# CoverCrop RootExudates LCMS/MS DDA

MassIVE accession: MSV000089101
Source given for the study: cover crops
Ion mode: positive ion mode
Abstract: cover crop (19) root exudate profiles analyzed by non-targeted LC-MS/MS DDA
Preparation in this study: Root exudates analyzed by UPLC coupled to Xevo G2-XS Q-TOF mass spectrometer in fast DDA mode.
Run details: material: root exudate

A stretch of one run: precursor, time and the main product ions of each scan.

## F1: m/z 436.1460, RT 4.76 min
> (281.085, 1000)
> (231.106, 907)
> (88.043, 654)
> (202.126, 654)
> (136.082, 490)
> (233.086, 478)
> (275.152, 457)
> (183.043, 420)
> (149.028, 408)
> (379.111, 395)
> (257.130, 383)
> (345.151, 383)
> (275.133, 370)
> (248.115, 346)
> (418.170, 321)
> (168.081, 315)
> (121.066, 303)
> (167.090, 303)

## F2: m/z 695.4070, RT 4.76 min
> (133.087, 1000)
> (177.114, 537)
> (635.387, 519)
> (679.409, 400)
> (89.060, 254)
> (636.385, 148)
> (265.164, 118)
> (221.145, 96)
> (221.137, 89)
> (175.101, 78)
> (309.192, 73)
> (353.218, 66)
> (547.333, 66)
> (636.405, 66)
> (89.066, 65)
> (223.158, 52)
> (441.273, 41)
> (175.094, 33)

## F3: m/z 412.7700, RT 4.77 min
> (114.090, 1000)
> (100.116, 163)
> (182.154, 157)
> (95.096, 115)
> (228.162, 114)
> (196.172, 108)
> (353.107, 105)
> (263.085, 102)
> (226.194, 100)
> (331.167, 96)
> (112.114, 91)
> (187.038, 90)
> (307.186, 90)
> (212.178, 88)
> (254.060, 85)
> (315.178, 82)
> (269.170, 73)
> (298.109, 73)

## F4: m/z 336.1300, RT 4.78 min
> (213.091, 1000)
> (119.051, 727)
> (225.092, 455)
> (107.049, 370)
> (213.101, 258)
> (214.101, 147)
> (107.057, 103)
> (120.053, 64)
> (154.066, 63)
> (91.051, 54)
> (226.100, 50)
> (316.106, 50)
> (114.094, 48)
> (195.095, 37)
> (250.130, 37)
> (277.126, 35)
> (91.057, 34)
> (96.051, 34)

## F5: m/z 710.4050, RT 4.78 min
> (133.087, 1000)
> (103.039, 570)
> (693.402, 340)
> (177.119, 331)
> (675.388, 236)
> (147.062, 229)
> (131.070, 224)
> (676.391, 192)
> (177.109, 164)
> (323.176, 159)
> (133.097, 156)
> (134.091, 140)
> (175.097, 115)
> (191.087, 112)
> (499.292, 107)
> (199.083, 103)
> (279.154, 102)
> (221.134, 100)

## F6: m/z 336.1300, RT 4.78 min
> (213.092, 1000)
> (107.050, 655)
> (225.092, 460)
> (119.051, 360)
> (119.045, 268)
> (213.104, 185)
> (214.097, 88)
> (149.100, 67)
> (124.080, 62)
> (265.146, 50)
> (193.085, 46)
> (277.144, 46)
> (110.060, 45)
> (151.112, 40)
> (277.111, 39)
> (319.234, 39)
> (112.115, 38)
> (273.177, 36)

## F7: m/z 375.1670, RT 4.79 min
> (215.092, 1000)
> (259.118, 913)
> (317.166, 839)
> (317.152, 831)
> (311.104, 714)
> (357.163, 683)
> (211.145, 660)
> (112.113, 520)
> (331.121, 497)
> (293.152, 412)
> (215.084, 400)
> (279.236, 388)
> (114.097, 380)
> (246.122, 380)
> (103.052, 373)
> (259.157, 334)
> (238.051, 326)
> (325.052, 310)

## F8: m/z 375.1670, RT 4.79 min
> (317.157, 1000)
> (317.170, 744)
> (245.139, 477)
> (84.055, 424)
> (358.178, 400)
> (259.151, 352)
> (211.080, 346)
> (243.179, 340)
> (276.089, 322)
> (120.059, 310)
> (210.071, 310)
> (193.031, 304)
> (260.034, 274)
> (192.097, 268)
> (340.217, 263)
> (166.129, 233)
> (123.043, 209)
> (147.047, 209)

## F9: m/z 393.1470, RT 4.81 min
> (233.072, 1000)
> (393.150, 621)
> (145.019, 471)
> (189.045, 359)
> (280.073, 284)
> (370.170, 267)
> (213.095, 188)
> (326.145, 174)
> (190.048, 171)
> (376.189, 166)
> (376.218, 166)
> (206.126, 163)
> (265.066, 160)
> (390.218, 160)
> (165.051, 149)
> (370.673, 149)
> (326.656, 143)
> (375.150, 143)

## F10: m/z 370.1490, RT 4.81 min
> (233.019, 1000)
> (112.116, 818)
> (112.105, 727)
> (149.018, 606)
> (293.083, 591)
> (251.146, 530)
> (323.136, 530)
> (150.075, 515)
> (326.202, 515)
> (233.098, 500)
> (276.177, 500)
> (277.103, 485)
> (156.120, 470)
> (270.046, 439)
> (289.161, 424)
> (325.073, 424)
> (329.182, 424)
> (114.099, 409)

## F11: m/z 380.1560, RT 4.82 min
> (225.092, 1000)
> (150.092, 381)
> (256.136, 329)
> (362.176, 305)
> (169.107, 259)
> (119.049, 172)
> (197.097, 171)
> (226.099, 159)
> (213.094, 137)
> (107.052, 125)
> (138.094, 106)
> (335.169, 100)
> (257.131, 94)
> (331.129, 78)
> (151.042, 72)
> (363.175, 65)
> (138.084, 62)
> (332.151, 58)

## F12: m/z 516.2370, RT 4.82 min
> (288.147, 1000)
> (144.101, 518)
> (84.081, 411)
> (270.135, 257)
> (288.160, 173)
> (494.822, 117)
> (84.087, 97)
> (389.312, 85)
> (289.143, 81)
> (311.128, 78)
> (499.249, 72)
> (284.139, 67)
> (252.124, 62)
> (142.091, 55)
> (338.201, 55)
> (124.072, 51)
> (127.050, 49)
> (425.165, 49)

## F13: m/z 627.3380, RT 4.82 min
> (583.072, 1000)
> (453.358, 827)
> (131.092, 693)
> (292.130, 693)
> (472.024, 667)
> (539.205, 654)
> (566.342, 627)
> (609.325, 627)
> (503.126, 600)
> (268.130, 560)
> (226.073, 440)
> (518.792, 440)
> (525.131, 440)
> (574.081, 440)
> (583.576, 440)
> (610.247, 440)
> (488.340, 427)
> (514.253, 427)

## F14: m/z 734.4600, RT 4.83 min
> (734.469, 1000)
> (717.355, 19)
> (258.065, 11)
> (628.255, 10)
> (601.107, 9)
> (716.318, 9)
> (688.212, 8)
> (616.191, 8)
> (192.096, 8)
> (205.047, 7)
> (396.135, 7)
> (559.397, 7)
> (417.157, 7)
> (631.786, 7)
> (534.161, 6)
> (641.991, 6)
> (417.241, 6)
> (609.764, 6)

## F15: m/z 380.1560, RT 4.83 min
> (225.090, 1000)
> (256.135, 324)
> (213.092, 281)
> (197.093, 217)
> (150.092, 188)
> (119.049, 160)
> (362.176, 118)
> (226.098, 115)
> (331.142, 98)
> (138.095, 89)
> (267.105, 84)
> (363.183, 79)
> (274.154, 79)
> (112.111, 72)
> (209.182, 65)
> (107.050, 64)
> (104.056, 59)
> (239.079, 59)

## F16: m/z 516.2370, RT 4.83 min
> (144.101, 1000)
> (288.152, 785)
> (288.138, 624)
> (84.078, 545)
> (84.084, 476)
> (270.150, 205)
> (270.135, 169)
> (142.087, 151)
> (367.159, 132)
> (127.043, 107)
> (84.090, 101)
> (85.089, 91)
> (204.104, 75)
> (252.119, 71)
> (349.077, 68)
> (310.221, 64)
> (271.154, 59)
> (103.040, 54)

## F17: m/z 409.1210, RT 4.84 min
> (369.230, 1000)
> (286.138, 886)
> (210.150, 861)
> (338.197, 801)
> (114.094, 772)
> (133.063, 696)
> (391.203, 608)
> (140.065, 569)
> (128.111, 557)
> (131.089, 506)
> (149.076, 506)
> (107.061, 494)
> (129.082, 494)
> (338.214, 477)
> (111.118, 456)
> (283.026, 456)
> (299.206, 456)
> (364.258, 456)

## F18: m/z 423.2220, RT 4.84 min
> (405.207, 1000)
> (365.210, 906)
> (272.068, 872)
> (365.189, 824)
> (180.112, 797)
> (323.163, 757)
> (271.157, 703)
> (340.813, 703)
> (295.198, 635)
> (86.104, 622)
> (337.142, 622)
> (149.020, 595)
> (124.079, 554)
> (406.215, 554)
> (388.110, 541)
> (208.075, 527)
> (323.094, 527)
> (112.114, 514)

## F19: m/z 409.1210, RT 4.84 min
> (137.037, 1000)
> (243.126, 875)
> (369.238, 693)
> (391.144, 682)
> (271.168, 557)
> (391.188, 557)
> (281.185, 534)
> (330.129, 534)
> (198.080, 500)
> (94.074, 466)
> (282.137, 466)
> (391.218, 466)
> (392.247, 466)
> (278.077, 455)
> (392.196, 443)
> (173.098, 432)
> (325.014, 432)
> (320.033, 409)

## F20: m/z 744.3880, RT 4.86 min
> (587.801, 1000)
> (255.102, 923)
> (441.103, 923)
> (544.173, 827)
> (645.325, 808)
> (684.319, 750)
> (539.598, 731)
> (581.720, 711)
> (668.842, 673)
> (530.211, 654)
> (598.099, 635)
> (437.114, 577)
> (558.070, 538)
> (629.066, 519)
> (130.045, 500)
> (271.096, 500)

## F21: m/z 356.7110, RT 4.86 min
> (257.136, 1000)
> (114.092, 764)
> (254.215, 726)
> (275.150, 503)
> (148.122, 312)
> (182.158, 309)
> (297.099, 265)
> (317.127, 256)
> (141.056, 233)
> (215.999, 218)
> (209.165, 209)
> (258.131, 196)
> (155.127, 177)
> (254.202, 165)
> (214.181, 159)
> (340.247, 158)
> (323.239, 151)
> (114.082, 148)

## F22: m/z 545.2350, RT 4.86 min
> (545.240, 1000)
> (494.157, 91)
> (224.984, 88)
> (209.175, 69)
> (444.242, 65)
> (167.077, 62)
> (528.154, 62)
> (383.182, 58)
> (350.127, 53)
> (330.110, 52)
> (418.174, 52)
> (536.347, 52)
> (535.228, 50)
> (405.206, 47)
> (204.089, 45)
> (400.797, 45)
> (448.234, 45)
> (501.319, 45)

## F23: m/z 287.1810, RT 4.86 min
> (205.134, 1000)
> (123.057, 167)
> (206.136, 107)
> (206.148, 36)
> (108.046, 33)
> (106.030, 30)

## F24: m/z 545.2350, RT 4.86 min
> (119.054, 1000)
> (315.151, 641)
> (471.751, 609)
> (229.164, 565)
> (367.219, 533)
> (527.134, 489)
> (264.168, 478)
> (297.111, 467)
> (382.127, 467)
> (195.129, 456)
> (527.229, 435)
> (268.986, 413)
> (514.239, 413)
> (300.100, 402)
> (435.095, 402)
> (168.103, 380)
> (299.056, 380)
> (223.148, 359)

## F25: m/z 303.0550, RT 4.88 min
> (159.091, 1000)
> (187.077, 873)
> (187.087, 603)
> (121.044, 503)
> (185.081, 442)
> (221.962, 433)
> (105.033, 425)
> (204.141, 423)
> (286.182, 397)
> (87.046, 383)
> (222.152, 330)
> (146.100, 319)
> (120.087, 305)
> (147.124, 302)
> (100.112, 298)
> (176.101, 298)
> (286.214, 298)
> (137.097, 291)

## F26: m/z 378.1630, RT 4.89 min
> (149.024, 1000)
> (207.066, 930)
> (208.075, 165)
> (150.027, 88)
> (121.029, 57)
> (102.072, 31)

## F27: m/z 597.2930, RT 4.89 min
> (464.831, 1000)
> (225.076, 880)
> (429.153, 795)
> (416.767, 699)
> (575.818, 650)
> (423.285, 626)
> (143.082, 590)
> (415.238, 590)
> (580.220, 578)
> (423.226, 506)
> (145.018, 458)
> (370.204, 458)
> (377.238, 458)
> (359.108, 446)
> (560.393, 434)
> (148.121, 398)
> (493.694, 386)
> (586.069, 386)

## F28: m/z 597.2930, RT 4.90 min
> (447.121, 1000)
> (552.274, 943)
> (354.265, 714)
> (488.066, 714)
> (539.162, 671)
> (312.206, 628)
> (439.226, 614)
> (454.190, 586)
> (473.164, 586)
> (394.703, 557)
> (169.103, 514)
> (551.203, 500)
> (447.093, 486)
> (469.845, 471)
> (366.203, 457)
> (484.325, 443)
> (549.158, 443)
> (255.119, 414)

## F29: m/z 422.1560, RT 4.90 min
> (207.065, 1000)
> (149.022, 611)
> (149.031, 298)
> (208.069, 115)
> (150.032, 60)
> (370.190, 54)
> (365.194, 53)
> (226.089, 37)
> (181.060, 35)
> (83.091, 32)
> (338.041, 31)
> (405.224, 31)

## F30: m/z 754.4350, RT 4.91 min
> (133.086, 1000)
> (177.114, 424)
> (103.039, 291)
> (147.064, 285)
> (89.057, 257)
> (323.167, 205)
> (265.167, 203)
> (261.164, 197)
> (455.264, 179)
> (131.072, 165)
> (191.087, 155)
> (235.119, 152)
> (719.387, 147)
> (733.486, 147)
> (716.233, 141)
> (691.166, 139)
> (649.380, 120)
> (517.309, 117)
